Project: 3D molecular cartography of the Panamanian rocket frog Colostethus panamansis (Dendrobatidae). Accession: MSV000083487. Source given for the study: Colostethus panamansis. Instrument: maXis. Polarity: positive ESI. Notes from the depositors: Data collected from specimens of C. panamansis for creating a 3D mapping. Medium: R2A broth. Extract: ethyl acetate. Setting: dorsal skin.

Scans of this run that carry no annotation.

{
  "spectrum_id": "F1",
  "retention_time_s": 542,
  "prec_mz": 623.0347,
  "mz": [289.9432, 290.9269, 331.9557, 351.9588, 393.9693, 413.9740, 415.9724, 455.9877, 475.9962, 477.9897, 540.0067, 541.0078, 558.0151, 623.0314],
  "abundance": [93, 77, 146, 90, 269, 138, 135, 193, 204, 424, 978, 119, 332, 999]
}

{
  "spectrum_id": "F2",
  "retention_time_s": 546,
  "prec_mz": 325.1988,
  "mz": [102.0893, 123.0822, 131.0501, 171.0927, 174.9895, 177.0443, 189.0020, 214.0131, 245.0755, 252.1628, 256.0453, 265.0834, 323.1764, 325.1963],
  "abundance": [42, 50, 47, 39, 82, 38, 40, 37, 36, 59, 54, 38, 107, 999]
}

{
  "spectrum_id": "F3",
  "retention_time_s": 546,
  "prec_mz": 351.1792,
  "mz": [103.0550, 113.0604, 117.0558, 151.0778, 155.1099, 161.0593, 204.0131, 212.1115, 227.1042, 301.1741, 333.1627, 349.1644, 349.1992, 351.1760],
  "abundance": [48, 53, 61, 48, 56, 52, 45, 53, 52, 45, 82, 119, 210, 999]
}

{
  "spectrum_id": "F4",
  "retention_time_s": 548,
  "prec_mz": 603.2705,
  "mz": [227.0415, 227.0681, 245.0574, 245.0782, 263.0703, 263.0897, 264.0591, 264.0963, 281.0859, 415.1689, 416.1528, 416.1812, 417.1467, 433.1793],
  "abundance": [98, 95, 224, 208, 514, 516, 61, 60, 61, 999, 236, 210, 46, 104]
}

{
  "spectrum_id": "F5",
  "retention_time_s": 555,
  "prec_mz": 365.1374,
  "mz": [115.0745, 147.1217, 183.0975, 196.0653, 222.0960, 228.9501, 242.1693, 251.1221, 263.0624, 289.2139, 329.2141, 347.1744, 349.1972, 363.1802],
  "abundance": [521, 508, 445, 437, 533, 474, 449, 794, 491, 458, 466, 462, 999, 634]
}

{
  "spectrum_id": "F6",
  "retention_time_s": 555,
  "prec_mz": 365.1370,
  "mz": [105.0712, 123.0767, 161.0963, 163.1125, 167.0744, 181.1213, 207.1352, 256.0636, 303.1211, 347.1931, 349.1964, 363.1345, 363.1762, 365.1328],
  "abundance": [510, 351, 320, 351, 801, 320, 541, 304, 294, 338, 411, 422, 435, 999]
}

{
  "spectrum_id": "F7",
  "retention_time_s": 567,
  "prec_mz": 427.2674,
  "mz": [114.0305, 123.0832, 125.0580, 137.0979, 153.0504, 165.0892, 211.0944, 224.1265, 267.1164, 295.1637, 424.2078, 425.2164, 425.2468, 427.2670],
  "abundance": [21, 22, 24, 29, 24, 22, 33, 27, 32, 22, 23, 88, 149, 999]
}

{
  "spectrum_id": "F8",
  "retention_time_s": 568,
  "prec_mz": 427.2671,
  "mz": [135.1204, 179.0677, 193.1277, 209.0792, 223.0581, 224.0968, 265.1030, 267.1236, 273.1949, 287.0740, 377.2023, 425.2148, 425.2475, 427.2655],
  "abundance": [42, 43, 66, 210, 49, 42, 55, 44, 45, 55, 46, 265, 201, 999]
}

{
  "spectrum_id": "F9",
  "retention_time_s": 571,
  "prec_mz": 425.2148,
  "mz": [121.1015, 123.0445, 189.1130, 209.0755, 209.1118, 248.1389, 268.2391, 353.2002, 361.2031, 363.2092, 423.2046, 423.2303, 423.2860, 425.2148],
  "abundance": [52, 67, 73, 197, 88, 70, 56, 81, 71, 58, 112, 130, 57, 999]
}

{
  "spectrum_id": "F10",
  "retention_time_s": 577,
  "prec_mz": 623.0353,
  "mz": [287.9482, 289.9413, 331.9550, 351.9581, 393.9684, 413.9756, 415.9713, 455.9872, 475.9944, 477.9882, 540.0045, 541.0099, 558.0163, 623.0305],
  "abundance": [69, 73, 97, 103, 164, 116, 103, 148, 170, 286, 738, 100, 269, 999]
}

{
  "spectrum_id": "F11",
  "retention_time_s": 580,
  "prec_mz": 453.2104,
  "mz": [107.0824, 137.0562, 151.0752, 189.1137, 209.0763, 232.1025, 253.0878, 282.2567, 309.1801, 335.1750, 433.2658, 451.1869, 451.2650, 453.2087],
  "abundance": [43, 46, 47, 33, 37, 36, 38, 40, 32, 68, 53, 46, 378, 999]
}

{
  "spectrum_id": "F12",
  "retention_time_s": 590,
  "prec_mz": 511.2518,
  "mz": [98.8712, 125.0584, 163.1110, 165.0889, 181.0626, 197.1166, 199.0976, 267.1190, 309.1339, 323.1475, 508.2627, 509.2422, 509.2874, 511.2504],
  "abundance": [26, 31, 28, 46, 29, 34, 33, 138, 25, 42, 31, 28, 59, 999]
}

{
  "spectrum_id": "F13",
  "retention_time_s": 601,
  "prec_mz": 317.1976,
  "mz": [105.0337, 106.0339, 111.0847, 125.0975, 135.0856, 135.1219, 149.0612, 149.0994, 150.0639, 203.1524, 231.0635, 271.1210, 284.1765, 315.1742],
  "abundance": [373, 129, 82, 222, 82, 118, 999, 77, 228, 96, 79, 81, 81, 86]
}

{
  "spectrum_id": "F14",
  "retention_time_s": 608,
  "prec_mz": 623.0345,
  "mz": [289.9421, 331.9518, 351.9609, 393.9699, 413.9735, 415.9702, 455.9877, 475.9944, 477.9893, 540.0057, 541.0070, 558.0177, 621.3273, 623.0324],
  "abundance": [62, 58, 66, 164, 123, 120, 162, 158, 321, 885, 89, 215, 54, 999]
}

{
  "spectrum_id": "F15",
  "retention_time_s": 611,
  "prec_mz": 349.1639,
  "mz": [97.0997, 105.0337, 111.0797, 139.1105, 147.1720, 165.0529, 166.0565, 171.1061, 179.1118, 189.1123, 235.0947, 243.1392, 347.1784, 349.1638],
  "abundance": [77, 53, 69, 60, 55, 90, 54, 76, 54, 130, 62, 61, 95, 999]
}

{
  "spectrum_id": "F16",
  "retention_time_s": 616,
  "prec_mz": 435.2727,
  "mz": [105.0371, 127.0751, 137.0656, 149.0253, 149.0605, 227.1316, 249.1458, 335.1813, 389.2231, 415.2417, 432.2428, 433.2192, 433.2533, 435.2744],
  "abundance": [61, 77, 54, 104, 93, 85, 52, 59, 48, 51, 59, 60, 240, 999]
}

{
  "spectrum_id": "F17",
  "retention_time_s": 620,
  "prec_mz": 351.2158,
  "mz": [107.0734, 126.0623, 149.0605, 154.1355, 165.0876, 167.1078, 182.1325, 215.0278, 225.1705, 227.0352, 289.1755, 316.2725, 349.2006, 351.2136],
  "abundance": [90, 80, 101, 98, 84, 77, 101, 147, 86, 103, 101, 77, 252, 999]
}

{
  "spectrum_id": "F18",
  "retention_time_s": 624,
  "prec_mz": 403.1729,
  "mz": [107.0861, 109.0997, 152.0425, 152.0625, 195.0965, 197.1376, 201.0112, 209.1889, 282.9504, 299.0602, 310.0655, 401.1998, 401.2260, 403.1710],
  "abundance": [103, 49, 49, 84, 50, 77, 43, 59, 46, 59, 81, 62, 58, 999]
}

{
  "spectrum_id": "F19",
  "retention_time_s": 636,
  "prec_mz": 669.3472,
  "mz": [345.1743, 353.1977, 354.2323, 355.1745, 369.2393, 429.2637, 489.2852, 549.3076, 550.3012, 609.2690, 609.3182, 610.3286, 667.3264, 667.3681],
  "abundance": [349, 424, 422, 375, 331, 799, 839, 766, 383, 377, 999, 635, 387, 583]
}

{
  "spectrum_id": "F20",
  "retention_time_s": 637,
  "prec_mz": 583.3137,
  "mz": [145.1001, 285.1345, 337.0961, 403.2467, 463.2223, 463.2659, 464.2069, 464.2839, 521.2351, 523.2845, 524.2932, 581.3280, 581.3671, 583.3125],
  "abundance": [118, 85, 88, 254, 83, 370, 85, 80, 82, 373, 137, 428, 205, 999]
}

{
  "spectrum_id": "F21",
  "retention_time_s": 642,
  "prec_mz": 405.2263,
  "mz": [105.0333, 123.1199, 125.0966, 145.1216, 149.0580, 149.1294, 150.0618, 171.0143, 171.1000, 189.1106, 201.1505, 227.1362, 245.1409, 405.2223],
  "abundance": [101, 35, 37, 44, 246, 26, 55, 59, 46, 39, 27, 52, 48, 999]
}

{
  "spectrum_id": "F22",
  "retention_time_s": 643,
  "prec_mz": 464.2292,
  "mz": [95.0844, 105.0329, 117.0776, 149.0599, 155.0833, 163.0737, 163.1403, 167.0715, 199.0964, 211.0268, 231.1396, 340.3539, 341.3552, 405.2262],
  "abundance": [64, 234, 57, 999, 55, 69, 65, 297, 54, 56, 68, 71, 67, 63]
}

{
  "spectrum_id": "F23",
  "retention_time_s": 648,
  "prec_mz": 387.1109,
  "mz": [105.0325, 113.0550, 125.0940, 149.0589, 149.0992, 150.0637, 223.1324, 225.0429, 245.1380, 264.9997, 299.0557, 311.0402, 313.0368, 385.1337],
  "abundance": [294, 85, 186, 999, 109, 178, 92, 99, 101, 203, 122, 203, 102, 152]
}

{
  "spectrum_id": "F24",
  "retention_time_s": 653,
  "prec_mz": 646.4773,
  "mz": [105.0317, 133.0866, 149.0595, 150.0626, 177.1127, 315.1225, 329.1716, 332.1489, 333.1983, 335.2206, 337.1045, 338.1111],
  "abundance": [28, 35, 999, 92, 41, 128, 40, 21, 22, 38, 676, 22]
}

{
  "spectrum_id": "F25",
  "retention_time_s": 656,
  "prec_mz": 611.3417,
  "mz": [149.0591, 337.1023, 338.1022, 371.2533, 429.2649, 431.2767, 489.2785, 491.2944, 549.3016, 551.3151, 552.3229, 608.3774, 609.3214, 611.3388],
  "abundance": [344, 219, 196, 128, 99, 286, 120, 306, 235, 699, 262, 102, 213, 999]
}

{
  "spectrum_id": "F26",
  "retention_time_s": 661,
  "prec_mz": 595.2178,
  "mz": [105.0332, 123.0385, 149.0587, 163.0742, 193.0879, 337.1049, 338.1080, 339.2476, 365.1358, 377.1181, 397.3794, 475.1905, 593.2990, 593.3351],
  "abundance": [179, 43, 999, 130, 59, 437, 157, 47, 53, 266, 93, 74, 42, 73]
}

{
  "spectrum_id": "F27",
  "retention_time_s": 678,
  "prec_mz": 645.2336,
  "mz": [105.0357, 149.0593, 163.0758, 261.1092, 277.1044, 278.1083, 365.1362, 409.1237, 425.1210, 426.1258, 427.1225, 523.1935, 524.1979, 645.2301],
  "abundance": [7, 13, 13, 11, 297, 32, 22, 8, 289, 71, 12, 123, 33, 999]
}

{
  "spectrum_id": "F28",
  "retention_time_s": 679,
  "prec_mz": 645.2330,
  "mz": [149.0603, 163.0765, 277.1055, 278.1078, 365.1375, 366.1409, 367.1440, 425.1231, 426.1283, 523.1937, 524.2007, 645.2347],
  "abundance": [21, 24, 317, 22, 999, 215, 40, 324, 51, 79, 42, 668]
}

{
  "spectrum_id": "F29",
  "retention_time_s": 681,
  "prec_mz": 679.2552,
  "mz": [337.1079, 338.1111, 365.1380, 366.1415, 367.1461],
  "abundance": [370, 65, 999, 213, 29]
}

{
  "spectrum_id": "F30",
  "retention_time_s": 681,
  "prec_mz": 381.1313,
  "mz": [122.0265, 155.1670, 179.0910, 193.0943, 206.0941, 221.0875, 222.0479, 234.1056, 235.1036, 245.2294, 261.0987, 379.1422, 379.2448, 381.1332],
  "abundance": [32, 32, 32, 49, 32, 39, 33, 52, 40, 33, 75, 32, 53, 999]
}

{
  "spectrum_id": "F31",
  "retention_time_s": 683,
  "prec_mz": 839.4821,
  "mz": [469.1451, 470.1519, 493.2745, 617.1756, 659.4100, 717.4355, 719.4333, 777.4434, 778.4540, 779.4485, 780.4617, 837.2704, 837.4558, 839.4745],
  "abundance": [40, 26, 44, 41, 58, 34, 89, 71, 35, 153, 72, 179, 250, 999]
}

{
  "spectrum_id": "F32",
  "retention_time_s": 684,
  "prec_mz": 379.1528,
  "mz": [100.0775, 107.0904, 123.0813, 123.1196, 129.0826, 149.0593, 179.1776, 225.1576, 259.1989, 291.1799, 319.2249, 336.2336, 377.2315, 379.1578],
  "abundance": [152, 188, 173, 171, 179, 255, 201, 169, 174, 342, 382, 395, 169, 999]
}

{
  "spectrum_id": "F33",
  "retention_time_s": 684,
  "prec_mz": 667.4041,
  "mz": [327.2497, 365.1359, 485.3240, 487.3346, 545.3456, 547.3637, 605.3628, 606.3732, 607.3834, 608.3951, 609.3777, 664.4357, 665.3913, 667.4022],
  "abundance": [176, 300, 81, 194, 118, 185, 151, 67, 529, 120, 66, 56, 459, 999]
}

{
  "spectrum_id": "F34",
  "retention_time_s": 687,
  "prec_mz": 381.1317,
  "mz": [105.0753, 112.0745, 117.0708, 127.0696, 135.1152, 145.0991, 178.0874, 211.1653, 234.1137, 291.1650, 316.2061, 336.2277, 379.2513, 381.1294],
  "abundance": [30, 79, 30, 28, 34, 31, 41, 28, 30, 93, 29, 127, 31, 999]
}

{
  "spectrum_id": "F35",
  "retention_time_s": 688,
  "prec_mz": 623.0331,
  "mz": [289.9458, 329.9608, 331.9530, 337.1039, 393.9707, 413.9764, 415.9735, 455.9855, 475.9920, 477.9875, 540.0062, 541.0021, 558.0160, 623.0305],
  "abundance": [86, 61, 97, 68, 205, 121, 132, 184, 206, 377, 911, 115, 296, 999]
}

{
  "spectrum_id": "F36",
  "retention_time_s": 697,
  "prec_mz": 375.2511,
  "mz": [95.0850, 105.0339, 107.0894, 111.1149, 115.0730, 119.0861, 149.0611, 187.0982, 210.9673, 289.1532, 342.2082, 354.3045, 373.2376, 375.2509],
  "abundance": [77, 174, 29, 26, 41, 25, 487, 33, 28, 25, 28, 25, 38, 999]
}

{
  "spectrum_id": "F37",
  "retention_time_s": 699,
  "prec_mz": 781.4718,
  "mz": [541.3848, 554.0126, 601.4006, 659.4175, 661.4244, 662.4329, 719.4350, 720.4333, 721.4451, 722.4485, 723.4460, 777.4464, 779.4520, 781.4706],
  "abundance": [54, 42, 95, 48, 107, 54, 114, 55, 319, 161, 34, 37, 350, 999]
}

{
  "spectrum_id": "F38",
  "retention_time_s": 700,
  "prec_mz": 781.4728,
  "mz": [265.2510, 541.3831, 554.0121, 601.4019, 602.4195, 659.4084, 661.4309, 662.4297, 719.4317, 720.4343, 721.4517, 722.4496, 779.4546, 781.4704],
  "abundance": [37, 52, 30, 88, 44, 50, 168, 76, 109, 51, 249, 81, 313, 999]
}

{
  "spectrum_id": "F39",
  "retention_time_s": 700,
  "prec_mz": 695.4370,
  "mz": [337.1051, 365.1372, 515.3624, 516.3708, 573.3752, 575.3883, 576.3945, 633.3926, 634.3937, 635.4180, 636.4174, 692.4014, 693.4193, 695.4318],
  "abundance": [71, 77, 126, 52, 90, 206, 62, 205, 54, 310, 119, 54, 335, 999]
}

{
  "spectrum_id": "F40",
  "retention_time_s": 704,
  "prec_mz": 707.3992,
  "mz": [337.1034, 365.1338, 366.1379, 527.3339, 587.3533, 588.3529, 589.3651, 647.3784, 648.3779, 649.3857, 650.3780, 705.4223, 705.4887, 707.3954],
  "abundance": [85, 992, 171, 92, 178, 56, 82, 204, 96, 120, 47, 103, 77, 999]
}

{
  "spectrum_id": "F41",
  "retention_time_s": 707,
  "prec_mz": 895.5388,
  "mz": [713.4590, 715.4576, 773.4796, 774.4816, 775.4866, 776.5049, 833.4968, 834.4952, 835.5201, 836.5201, 891.5059, 892.5075, 893.5244, 895.5376],
  "abundance": [22, 24, 31, 40, 51, 43, 85, 22, 176, 78, 39, 42, 353, 999]
}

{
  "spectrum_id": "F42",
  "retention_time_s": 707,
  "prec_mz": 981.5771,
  "mz": [540.4528, 861.5289, 862.5336, 863.5701, 917.4971, 919.5349, 920.5524, 921.5431, 922.5605, 923.5605, 977.5321, 978.5384, 979.5572, 981.5712],
  "abundance": [28, 78, 44, 26, 27, 70, 35, 176, 55, 31, 51, 38, 364, 999]
}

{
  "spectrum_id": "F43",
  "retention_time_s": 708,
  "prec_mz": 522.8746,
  "mz": [175.1364, 215.1238, 233.0775, 233.1752, 293.2139, 313.1971, 389.2509, 401.3036, 403.3116, 447.2939, 461.3235, 463.3050, 520.3337, 521.3438],
  "abundance": [160, 212, 410, 134, 116, 115, 155, 217, 134, 114, 327, 242, 155, 999]
}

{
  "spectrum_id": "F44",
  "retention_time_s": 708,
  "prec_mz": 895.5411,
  "mz": [117.0914, 713.4697, 715.4669, 773.4765, 775.4899, 776.4971, 833.5038, 834.5074, 835.5073, 836.5195, 837.5291, 892.5136, 893.5224, 895.5399],
  "abundance": [31, 47, 39, 30, 69, 36, 74, 60, 175, 106, 31, 41, 301, 999]
}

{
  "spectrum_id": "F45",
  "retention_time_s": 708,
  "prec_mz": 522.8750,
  "mz": [117.0912, 157.1219, 233.0789, 233.1763, 293.2099, 389.2502, 401.2985, 403.3223, 447.2894, 461.3245, 463.3369, 505.3328, 520.3259, 521.3439],
  "abundance": [122, 94, 283, 98, 129, 168, 111, 137, 299, 226, 294, 97, 92, 999]
}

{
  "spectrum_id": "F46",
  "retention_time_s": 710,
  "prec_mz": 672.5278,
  "mz": [115.1116, 173.1528, 219.1734, 260.1644, 267.1218, 268.1216, 306.1695, 323.1851, 324.1841, 365.1401, 415.1751, 433.1921, 471.2371, 527.2983],
  "abundance": [128, 241, 167, 218, 995, 142, 243, 999, 210, 133, 261, 131, 304, 412]
}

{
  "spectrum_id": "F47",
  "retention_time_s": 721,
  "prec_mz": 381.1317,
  "mz": [133.1029, 168.1001, 180.1051, 234.1155, 247.1639, 265.1093, 265.1617, 267.1256, 291.1700, 329.3995, 336.2258, 337.2157, 378.2244, 381.1304],
  "abundance": [21, 19, 26, 58, 21, 28, 28, 21, 49, 52, 123, 21, 25, 999]
}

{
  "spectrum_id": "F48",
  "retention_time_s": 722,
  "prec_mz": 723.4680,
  "mz": [119.0868, 541.3895, 543.3972, 544.4039, 601.4083, 603.4209, 604.4308, 661.4307, 662.4315, 663.4399, 664.4473, 720.4395, 721.4492, 723.4639],
  "abundance": [27, 35, 84, 46, 76, 164, 83, 88, 49, 241, 134, 48, 350, 999]
}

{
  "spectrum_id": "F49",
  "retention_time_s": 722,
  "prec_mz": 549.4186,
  "mz": [115.0768, 117.0901, 157.1046, 157.1224, 175.1325, 233.1758, 313.1988, 331.2073, 389.2529, 447.2923, 487.3424, 489.3536, 505.3442, 547.3566],
  "abundance": [550, 554, 257, 405, 884, 641, 360, 320, 707, 969, 359, 320, 429, 999]
}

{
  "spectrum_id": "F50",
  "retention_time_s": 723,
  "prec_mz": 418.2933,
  "mz": [169.0526, 173.0709, 234.1106, 291.1711, 304.1528, 306.1684, 307.1701, 334.2127, 336.2212, 381.2867, 382.2857, 415.2656, 416.2778, 418.2918],
  "abundance": [36, 37, 35, 56, 56, 120, 65, 37, 78, 94, 42, 52, 81, 999]
}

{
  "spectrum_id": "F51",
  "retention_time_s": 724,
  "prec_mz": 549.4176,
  "mz": [108.0853, 117.0911, 175.1316, 186.1256, 233.1751, 313.2016, 331.2077, 389.2503, 447.2931, 487.3290, 489.3481, 491.3279, 505.3386, 547.3574],
  "abundance": [224, 636, 528, 174, 245, 160, 249, 696, 746, 198, 162, 208, 223, 999]
}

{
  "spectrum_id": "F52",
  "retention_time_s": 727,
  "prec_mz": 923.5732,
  "mz": [683.4911, 801.5115, 802.5091, 803.5269, 861.5351, 862.5416, 863.5472, 864.5530, 919.5291, 919.5952, 920.5475, 920.5986, 921.5532, 923.5676],
  "abundance": [44, 40, 27, 58, 87, 33, 170, 55, 32, 81, 46, 122, 338, 999]
}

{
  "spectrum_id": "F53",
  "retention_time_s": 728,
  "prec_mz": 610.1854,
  "mz": [167.0545, 221.0794, 239.0940, 285.0094, 299.0623, 303.0196, 355.0672, 356.0711, 357.0707, 418.9947, 489.3529, 549.3762, 550.3716, 607.3822],
  "abundance": [513, 178, 548, 386, 476, 190, 999, 168, 167, 229, 211, 675, 223, 339]
}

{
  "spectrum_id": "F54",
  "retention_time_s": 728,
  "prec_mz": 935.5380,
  "mz": [123.0458, 131.0860, 199.0892, 343.1832, 343.2268, 351.2115, 695.4432, 875.5112, 876.5036, 877.5359, 933.5205, 933.5959, 933.6476, 935.5302],
  "abundance": [28, 31, 27, 26, 31, 29, 30, 148, 109, 35, 34, 34, 29, 999]
}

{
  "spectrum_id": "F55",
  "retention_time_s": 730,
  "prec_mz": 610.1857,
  "mz": [167.0559, 239.0945, 240.0935, 285.0111, 299.0629, 303.0247, 355.0682, 356.0676, 357.0680, 418.9949, 489.3553, 490.3607, 549.3745, 607.3868],
  "abundance": [211, 327, 199, 497, 500, 292, 999, 500, 181, 281, 308, 177, 654, 400]
}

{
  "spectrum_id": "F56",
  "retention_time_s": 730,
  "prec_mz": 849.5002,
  "mz": [376.3114, 381.1234, 603.4243, 729.4579, 730.4562, 731.4753, 789.4703, 790.4751, 791.4866, 793.5565, 821.9357, 847.4539, 847.5132, 849.4979],
  "abundance": [35, 49, 34, 55, 30, 50, 190, 88, 73, 33, 36, 68, 54, 999]
}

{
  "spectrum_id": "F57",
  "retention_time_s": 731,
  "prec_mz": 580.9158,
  "mz": [117.0916, 175.1352, 186.1257, 233.1740, 325.2100, 331.2099, 337.1083, 389.2481, 409.2664, 447.2917, 487.3206, 497.3618, 505.3373, 579.3723],
  "abundance": [999, 677, 325, 755, 538, 360, 314, 456, 336, 841, 332, 337, 389, 464]
}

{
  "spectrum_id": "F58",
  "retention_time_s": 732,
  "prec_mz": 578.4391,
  "mz": [117.0908, 157.1250, 175.1352, 233.1744, 291.2152, 331.2120, 337.0998, 389.2460, 447.2913, 497.3564, 505.3363, 563.3755, 575.4107, 576.4227],
  "abundance": [556, 142, 348, 291, 257, 203, 188, 419, 510, 180, 306, 347, 999, 400]
}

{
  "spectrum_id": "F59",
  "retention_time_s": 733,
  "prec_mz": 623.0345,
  "mz": [289.9378, 351.9574, 393.9722, 413.9743, 415.9716, 455.9854, 475.9930, 477.9879, 540.0063, 541.0047, 558.0109, 621.3528, 621.4419, 623.0291],
  "abundance": [66, 90, 159, 139, 116, 163, 88, 307, 841, 68, 264, 110, 111, 999]
}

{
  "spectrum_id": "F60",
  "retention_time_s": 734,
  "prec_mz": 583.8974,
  "mz": [117.0889, 175.1324, 313.1949, 331.2055, 389.2498, 447.2931, 448.2917, 505.3335, 521.3860, 522.3997, 563.3723, 564.3823, 582.3737, 583.8939],
  "abundance": [77, 80, 45, 36, 141, 113, 41, 89, 41, 37, 76, 40, 55, 999]
}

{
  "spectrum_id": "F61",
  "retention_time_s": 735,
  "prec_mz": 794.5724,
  "mz": [247.2119, 337.1041, 376.1800, 387.2394, 427.2844, 480.3055, 563.3694, 624.3778, 675.4722, 732.4696, 735.4953, 791.4991, 792.5023, 794.5672],
  "abundance": [15, 19, 15, 20, 15, 16, 17, 19, 15, 22, 28, 35, 32, 999]
}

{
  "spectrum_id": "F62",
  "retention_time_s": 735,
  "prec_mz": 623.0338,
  "mz": [331.9550, 393.9695, 413.9742, 415.9698, 455.9884, 475.9971, 477.9891, 540.0073, 541.0086, 558.0183, 621.3558, 621.4157, 621.4608, 623.0349],
  "abundance": [211, 173, 198, 131, 267, 267, 331, 999, 132, 385, 153, 117, 121, 826]
}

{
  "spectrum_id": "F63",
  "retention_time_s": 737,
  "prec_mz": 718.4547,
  "mz": [205.1971, 288.1573, 297.1322, 334.1631, 337.1076, 401.3812, 599.3908, 602.3638, 658.4335, 659.4307, 661.4232, 715.4734, 716.4377, 718.4530],
  "abundance": [97, 120, 178, 162, 120, 105, 96, 100, 231, 213, 194, 168, 338, 999]
}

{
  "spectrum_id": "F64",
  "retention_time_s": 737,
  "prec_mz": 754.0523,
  "mz": [173.1548, 174.1559, 175.1330, 185.1341, 203.1326, 233.1705, 429.2800, 631.4464, 691.4720, 692.4679, 750.4768, 751.4945, 751.6031, 752.4954],
  "abundance": [238, 54, 86, 39, 37, 66, 46, 40, 96, 60, 57, 999, 42, 486]
}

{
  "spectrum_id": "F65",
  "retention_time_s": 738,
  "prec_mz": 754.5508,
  "mz": [115.1144, 117.0888, 173.1531, 175.1314, 231.1913, 233.1748, 441.3724, 501.3821, 691.4773, 692.4774, 750.4799, 751.4956, 752.4946, 754.5476],
  "abundance": [62, 89, 238, 54, 86, 70, 58, 54, 89, 70, 64, 999, 500, 56]
}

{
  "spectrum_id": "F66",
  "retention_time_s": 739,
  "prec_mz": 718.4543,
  "mz": [215.1410, 237.1138, 334.1699, 335.1700, 365.1285, 401.3740, 546.2979, 601.4039, 658.4211, 659.4367, 661.4235, 715.4793, 716.4422, 718.4495],
  "abundance": [85, 111, 88, 104, 98, 113, 120, 88, 275, 182, 155, 128, 134, 999]
}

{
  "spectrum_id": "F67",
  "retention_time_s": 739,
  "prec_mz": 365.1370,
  "mz": [121.0632, 125.1314, 136.0835, 167.0587, 178.1178, 193.0835, 194.0968, 205.0188, 237.1094, 243.1048, 345.1807, 361.0942, 363.2862, 365.1343],
  "abundance": [49, 52, 47, 49, 53, 158, 48, 50, 137, 102, 52, 55, 84, 999]
}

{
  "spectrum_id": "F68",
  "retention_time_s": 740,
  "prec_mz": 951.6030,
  "mz": [509.4765, 772.5483, 831.5569, 889.5660, 890.5728, 891.5892, 892.5914, 892.6427, 893.5367, 893.5910, 948.5823, 948.6525, 949.5925, 951.6003],
  "abundance": [39, 35, 85, 86, 31, 157, 98, 33, 38, 33, 71, 37, 414, 999]
}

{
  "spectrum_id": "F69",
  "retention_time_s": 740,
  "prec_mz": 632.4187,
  "mz": [211.0956, 251.0903, 271.1184, 299.0618, 308.1474, 375.3618, 460.2669, 520.2809, 572.3874, 573.3930, 575.3823, 629.4423, 630.4023, 632.4141],
  "abundance": [439, 151, 184, 174, 329, 146, 209, 167, 401, 198, 168, 129, 228, 999]
}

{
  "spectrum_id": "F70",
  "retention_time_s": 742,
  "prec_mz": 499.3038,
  "mz": [107.0916, 134.1048, 149.1008, 193.0825, 211.0253, 227.0233, 228.1439, 237.1111, 275.2703, 333.1857, 441.2115, 497.3036, 497.3468, 499.3028],
  "abundance": [17, 16, 14, 13, 17, 17, 15, 17, 15, 15, 12, 12, 27, 999]
}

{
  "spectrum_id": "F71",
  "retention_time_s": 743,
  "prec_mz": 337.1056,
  "mz": [110.1011, 139.1051, 162.0948, 165.0566, 173.1281, 175.1450, 179.1054, 224.1272, 225.1242, 277.1382, 293.1920, 335.2261, 335.3390, 337.1047],
  "abundance": [59, 77, 69, 63, 84, 60, 62, 583, 129, 62, 90, 71, 136, 999]
}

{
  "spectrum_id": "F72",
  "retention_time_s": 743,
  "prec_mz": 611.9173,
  "mz": [133.0846, 166.0890, 175.0930, 177.1119, 186.1224, 188.1021, 210.1199, 221.1385, 233.1717, 283.1746, 285.2871, 333.1855, 609.4026, 610.3891],
  "abundance": [999, 385, 219, 736, 288, 290, 244, 411, 224, 356, 234, 360, 781, 381]
}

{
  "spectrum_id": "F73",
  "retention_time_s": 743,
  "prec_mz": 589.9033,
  "mz": [133.0869, 134.0881, 155.0975, 177.1127, 188.1030, 221.1390, 239.1458, 285.2837, 289.1648, 333.1844, 377.2128, 477.2453, 587.4879, 587.5565],
  "abundance": [999, 207, 312, 759, 277, 563, 215, 198, 273, 503, 272, 219, 176, 214]
}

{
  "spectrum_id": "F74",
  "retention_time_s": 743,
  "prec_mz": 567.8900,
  "mz": [133.0852, 134.0876, 144.0752, 166.0907, 177.1118, 221.1404, 283.1703, 289.1599, 333.1875, 377.2199, 391.1962, 419.2277, 565.3690, 566.3743],
  "abundance": [999, 195, 490, 271, 611, 436, 288, 200, 546, 404, 196, 286, 551, 484]
}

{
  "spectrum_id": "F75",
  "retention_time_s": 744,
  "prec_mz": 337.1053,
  "mz": [152.1046, 195.0893, 224.1278, 225.1303, 337.1025],
  "abundance": [25, 33, 999, 103, 85]
}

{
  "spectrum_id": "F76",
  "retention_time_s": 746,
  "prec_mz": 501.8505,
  "mz": [133.0859, 144.0749, 177.1110, 221.1375, 227.1258, 289.1581, 333.1862, 377.2166, 419.2334, 421.2350, 485.3157, 486.3230, 499.2975, 499.3343],
  "abundance": [620, 259, 999, 211, 163, 179, 345, 249, 202, 176, 211, 170, 261, 283]
}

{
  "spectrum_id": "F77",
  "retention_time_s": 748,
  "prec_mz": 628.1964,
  "mz": [167.0569, 223.0638, 225.0428, 285.0095, 299.0628, 300.0619, 301.0619, 303.0186, 355.0691, 356.0711, 357.0686, 359.0304, 371.1026, 373.0808],
  "abundance": [131, 647, 345, 460, 590, 203, 127, 186, 999, 331, 171, 248, 207, 122]
}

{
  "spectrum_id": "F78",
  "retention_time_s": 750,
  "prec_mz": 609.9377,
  "mz": [117.0907, 175.1330, 186.1230, 233.1743, 291.2134, 313.1986, 331.2058, 367.2690, 389.2511, 447.2895, 505.3302, 506.3345, 563.3751, 608.0436],
  "abundance": [726, 999, 375, 746, 224, 414, 336, 191, 803, 650, 855, 202, 397, 306]
}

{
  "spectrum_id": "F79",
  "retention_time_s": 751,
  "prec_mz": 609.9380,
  "mz": [117.0909, 175.1321, 186.1230, 233.1728, 244.1652, 283.2624, 313.1960, 331.2064, 371.2381, 389.2513, 447.2933, 505.3332, 563.3720, 607.4210],
  "abundance": [989, 460, 406, 592, 266, 523, 379, 339, 313, 999, 837, 593, 393, 238]
}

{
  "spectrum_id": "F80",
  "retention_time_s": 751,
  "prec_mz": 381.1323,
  "mz": [97.1048, 113.0597, 126.0887, 163.0697, 180.1038, 218.9449, 225.1616, 234.1112, 236.1296, 291.1692, 336.2323, 337.2331, 379.2674, 381.1299],
  "abundance": [42, 43, 103, 34, 36, 37, 56, 52, 60, 136, 147, 42, 61, 999]
}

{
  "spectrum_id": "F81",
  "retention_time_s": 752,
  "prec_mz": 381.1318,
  "mz": [157.1313, 178.1190, 180.1059, 234.1096, 236.1254, 250.1401, 253.1032, 279.1615, 291.1683, 292.1733, 309.2341, 336.2296, 337.2279, 381.1293],
  "abundance": [58, 33, 30, 116, 49, 31, 24, 31, 100, 64, 22, 233, 22, 999]
}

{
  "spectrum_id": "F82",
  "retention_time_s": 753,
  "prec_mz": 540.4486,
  "mz": [254.1429, 258.1354, 264.1194, 281.2929, 282.2775, 283.2828, 284.2858, 299.3072, 300.3099, 482.3867, 537.6191, 538.3442, 538.5864, 538.8430],
  "abundance": [51, 152, 63, 128, 999, 268, 48, 95, 93, 76, 50, 234, 59, 329]
}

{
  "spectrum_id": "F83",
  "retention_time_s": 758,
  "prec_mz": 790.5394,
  "mz": [133.0856, 309.2773, 310.2829, 311.2862, 731.4638, 787.5147, 790.5352],
  "abundance": [18, 24, 53, 30, 32, 10, 999]
}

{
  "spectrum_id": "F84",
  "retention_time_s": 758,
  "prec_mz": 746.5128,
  "mz": [309.2789, 310.2845, 311.2874, 685.4752, 689.4568, 744.4658, 746.5102],
  "abundance": [34, 33, 24, 21, 16, 14, 999]
}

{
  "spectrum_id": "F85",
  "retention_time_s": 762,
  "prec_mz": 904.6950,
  "mz": [115.1125, 173.1535, 174.1548, 231.1915, 355.0713, 429.0905, 560.3899, 561.3876, 845.5449, 901.6373, 902.1273, 902.6313, 903.1352, 904.6897],
  "abundance": [669, 999, 140, 311, 228, 258, 226, 143, 139, 792, 493, 570, 137, 574]
}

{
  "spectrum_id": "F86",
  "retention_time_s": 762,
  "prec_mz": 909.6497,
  "mz": [115.1126, 227.0346, 239.0956, 301.0661, 355.0708, 359.0308, 792.5937, 905.5577, 905.6296, 906.5698, 907.4918, 907.5707, 907.6571, 909.6468],
  "abundance": [24, 20, 28, 16, 24, 24, 21, 42, 30, 63, 16, 41, 16, 999]
}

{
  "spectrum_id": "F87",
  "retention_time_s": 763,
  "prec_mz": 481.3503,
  "mz": [97.1055, 141.0778, 163.0704, 190.0966, 217.2038, 243.1961, 245.1571, 267.1659, 275.0779, 366.1383, 421.2624, 435.2028, 479.3363, 481.3478],
  "abundance": [86, 52, 54, 54, 66, 56, 52, 65, 51, 59, 59, 80, 114, 999]
}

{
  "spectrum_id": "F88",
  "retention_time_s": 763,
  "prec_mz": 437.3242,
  "mz": [98.0367, 109.0997, 123.0383, 161.1026, 165.0877, 181.1487, 207.1009, 209.0716, 291.1600, 333.1957, 390.2393, 435.0832, 435.2217, 437.3217],
  "abundance": [79, 117, 96, 67, 85, 99, 67, 94, 66, 70, 115, 73, 77, 999]
}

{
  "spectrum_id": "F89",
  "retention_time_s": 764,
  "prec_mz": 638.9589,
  "mz": [117.0912, 157.1218, 175.1328, 186.1225, 233.1765, 255.1537, 331.2101, 335.1947, 389.2514, 447.2961, 505.3391, 563.3720, 621.4195, 637.4234],
  "abundance": [648, 746, 998, 618, 911, 380, 391, 652, 999, 730, 956, 575, 554, 736]
}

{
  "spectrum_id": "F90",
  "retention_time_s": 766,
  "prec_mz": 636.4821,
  "mz": [108.0872, 115.0758, 117.0930, 157.1204, 175.1336, 233.1755, 389.2543, 447.2892, 465.3331, 505.3338, 563.3725, 577.4575, 621.4192, 633.4205],
  "abundance": [532, 413, 960, 647, 811, 903, 731, 999, 370, 779, 562, 439, 474, 359]
}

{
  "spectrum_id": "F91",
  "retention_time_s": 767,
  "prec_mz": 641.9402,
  "mz": [117.0906, 157.0996, 175.1319, 186.1237, 215.1473, 233.1722, 331.2125, 389.2493, 447.2943, 505.3359, 561.3646, 563.3754, 621.4186, 641.9369],
  "abundance": [99, 58, 87, 70, 46, 74, 45, 144, 182, 122, 42, 74, 89, 999]
}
